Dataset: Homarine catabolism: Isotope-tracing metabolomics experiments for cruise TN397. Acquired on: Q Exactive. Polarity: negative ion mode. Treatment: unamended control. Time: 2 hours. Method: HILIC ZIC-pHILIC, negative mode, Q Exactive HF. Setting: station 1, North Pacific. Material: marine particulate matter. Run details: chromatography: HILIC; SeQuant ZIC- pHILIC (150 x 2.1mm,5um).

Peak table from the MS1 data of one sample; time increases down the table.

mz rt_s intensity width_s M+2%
94.0035 1003 1.8e5 41 -
61.0271 1003 9.5e4 14 -
119.0479 1003 4.6e4 23 -
73.0157 1004 5.2e5 8 -
67.0289 1004 3.2e5 9 -
117.0197 1004 1.6e5 4 -
158.0464 1004 1.5e5 12 -
200.0574 1004 9.8e4 29 -
93.0276 1004 9.3e4 28 -
112.0142 1004 8.1e4 17 -
96.0444 1004 8.0e4 24 -
112.0505 1004 6.7e4 20 -
109.0033 1004 6.1e4 47 -
199.0621 1004 6.0e4 33 -
226.0735 1004 5.7e4 23 -
93.0196 1004 5.5e4 12 -
92.0130 1004 5.5e4 32 -
237.0892 1004 5.5e4 14 -
229.0843 1004 5.4e4 15 -
88.0393 1004 5.1e4 43 -
122.0237 1004 4.8e4 27 -
109.0509 1004 4.6e4 8 -
228.0698 1006 4.7e4 37 -
241.0844 1007 7.3e4 13 -
172.9573 1007 5.6e4 22 -
96.0317 1007 5.2e4 19 -
114.0550 1007 4.9e4 32 -
94.9631 1007 4.9e4 17 -
134.0544 1007 4.7e4 19 -
164.0570 1007 4.2e4 12 -
116.0244 1008 2.8e5 44 -
150.0300 1008 1.4e5 25 -
184.0623 1008 1.2e5 11 -
169.0513 1008 8.1e4 22 -
123.0302 1008 6.5e4 15 -
172.0703 1008 6.4e4 17 -
211.0734 1008 5.5e4 7 -
243.0999 1008 5.2e4 28 -
108.0323 1008 5.1e4 34 -
94.9919 1008 5.0e4 16 -
123.0666 1008 4.8e4 20 -
139.0616 1008 4.5e4 17 -
158.0545 1008 4.2e4 9 -
127.0140 1009 6.7e4 8 -
164.0652 1009 6.5e4 35 -
123.0383 1009 6.0e4 12 -
203.0571 1009 6.0e4 28 -
153.0660 1009 5.3e4 13 -
131.0434 1009 5.2e4 30 -
188.0937 1009 5.1e4 27 -
103.0390 1009 5.1e4 26 -
103.0291 1009 4.8e4 31 -
218.0681 1009 4.1e4 16 -
76.9902 1009 2.7e5 52 -
87.0440 1009 2.6e5 54 -
61.0361 1009 1.1e5 20 -
113.0233 1009 4.4e4 4 -
149.0824 1010 4.3e4 9 -
170.0465 1010 4.3e4 13 -
118.0036 1012 5.2e4 9 -
239.1053 1012 4.5e4 20 -
150.9587 1013 5.1e4 14 -
119.0434 1013 4.6e4 19 -
61.0048 1014 6.8e4 11 -
99.0553 1014 5.5e4 23 -
151.0697 1014 4.9e4 17 -
126.0186 1014 4.8e4 5 -
190.0617 1015 5.1e4 30 -
136.0143 1015 4.2e4 10 -
188.9539 1015 4.2e4 14 -
194.9054 1016 1.3e5 44 -
256.9467 1016 4.7e4 34 -
86.0236 1017 5.6e5 22 -
136.8907 1017 4.8e4 7 -
61.0006 1018 5.0e5 38 -
114.9330 1018 8.4e4 7 -
117.9276 1019 1.5e5 26 -
99.9247 1019 4.6e4 24 -
82.0480 1020 5.5e4 29 -
97.0396 1021 5.3e5 36 -
91.0210 1021 2.4e5 117 -
126.0299 1021 1.3e5 4 -
94.0400 1021 1.3e5 5 -
107.0369 1021 1.2e5 58 -
147.0555 1021 6.0e4 15 -
83.0320 1021 5.8e4 40 -
139.0617 1021 5.3e4 7 -
168.0771 1021 4.8e4 24 -
123.0666 1021 4.6e4 16 -
110.0369 1021 4.5e4 13 -
93.0193 1021 4.2e4 24 -
135.0384 1022 7.0e4 26 -
211.0735 1022 6.6e4 18 -
132.0387 1022 5.0e4 11 -
215.0095 1023 5.8e4 41 -
112.0029 1023 5.5e4 61 -
61.0175 1026 3.5e5 7 -
214.0803 1026 7.6e4 34 -
199.0734 1026 5.4e4 19 -
144.0558 1027 2.2e5 49 -
206.0681 1028 5.1e4 9 -
121.0033 1028 4.2e4 7 -
117.0910 1029 5.2e4 8 -
209.0088 1030 2.5e5 8 -
205.1595 1030 6.2e4 66 -
213.0883 1030 5.8e4 9 -
136.0143 1030 5.3e4 7 -
150.9586 1032 4.3e4 24 -
132.9834 1033 4.4e5 133 -
165.0187 1033 8.0e4 17 -
188.0937 1033 5.4e4 33 -
144.0195 1033 4.3e4 7 -
84.0443 1034 7.6e4 38 -
68.0243 1034 6.3e4 7 -
218.0680 1034 5.1e4 13 -
113.0233 1034 4.5e4 14 -
188.9538 1034 4.2e4 12 -
61.0267 1036 8.1e4 21 -
88.0393 1036 4.3e4 7 -
124.0155 1037 4.1e4 16 -
135.9701 1038 4.3e4 7 -
194.9055 1039 1.4e5 14 -
182.0564 1039 4.3e4 21 -
117.9277 1040 1.6e5 12 -
123.0666 1040 5.4e4 6 -
168.0772 1040 5.2e4 7 -
232.0840 1040 4.8e4 16 -
83.9930 1040 4.4e4 27 -
112.9982 1041 1.5e5 49 -
135.0303 1041 1.4e5 36 -
117.0197 1041 1.2e5 7 -
136.0143 1041 5.6e4 20 -
151.0392 1041 4.8e4 11 -
242.1048 1041 4.5e4 32 -
189.0414 1041 4.3e4 7 -
241.0843 1041 4.3e4 7 -
169.0513 1042 6.9e4 28 -
114.9330 1042 6.3e4 14 -
102.0185 1042 5.1e4 25 -
121.0033 1042 5.0e4 6 -
103.0290 1042 4.9e4 8 -
94.9631 1042 4.9e4 19 -
99.0553 1042 4.2e4 6 -
155.0454 1043 5.8e4 7 -
226.0734 1043 5.0e4 11 -
134.8937 1044 2.5e5 7 -
136.8907 1044 1.0e5 8 -
61.0359 1044 1.0e5 19 -
98.9548 1044 1.0e5 8 -
99.9247 1044 5.3e4 12 -
128.0343 1045 1.3e5 14 -
172.0703 1045 6.2e4 21 -
131.0434 1045 5.6e4 34 -
228.0698 1046 5.4e4 11 -
222.9296 1049 5.5e4 14 -
61.0046 1049 4.8e4 4 -
135.0384 1050 4.7e4 24 -
111.0553 1051 3.8e5 10 -
117.0196 1051 1.2e5 6 -
211.0735 1051 7.4e4 17 -
220.0837 1051 4.5e4 13 -
139.0617 1051 4.1e4 6 -
162.0301 1052 7.8e4 13 -
188.9540 1052 5.5e4 26 -
114.0550 1053 4.7e4 18 -
219.0885 1053 4.6e4 30 -
152.0822 1055 5.6e4 28 -
107.0604 1055 5.0e4 7 -
218.1047 1055 4.9e4 8 -
96.0317 1055 4.2e4 9 -
112.9362 1056 1.3e5 12 -
97.0032 1056 9.1e4 21 -
148.0619 1056 6.6e4 18 -
168.0772 1056 6.2e4 35 -
229.0843 1056 5.9e4 38 -
99.0077 1056 4.2e4 27 -
117.0198 1057 1.6e5 6 -
61.0044 1057 8.5e4 7 -
115.0503 1057 6.8e4 31 -
118.0036 1057 6.8e4 5 -
93.0196 1057 5.9e4 38 -
239.1052 1057 4.6e4 16 -
124.0588 1057 4.5e4 14 -
61.0014 1058 2.8e5 8 -
144.0558 1058 2.2e5 25 -
107.0369 1058 1.1e5 21 -
156.0407 1058 8.5e4 6 -
149.0348 1058 7.3e4 31 -
109.0033 1058 7.0e4 25 -
199.0735 1058 7.0e4 27 -
69.0163 1058 6.4e4 15 -
243.0999 1058 6.0e4 35 -
132.0387 1058 5.8e4 24 -
83.0320 1058 5.5e4 17 -
185.0463 1058 4.7e4 17 -
163.0507 1058 4.5e4 6 -
145.0398 1058 4.3e4 10 -
143.0705 1058 4.2e4 5 -
103.0290 1059 4.7e4 17 -
127.0502 1060 1.6e5 15 -
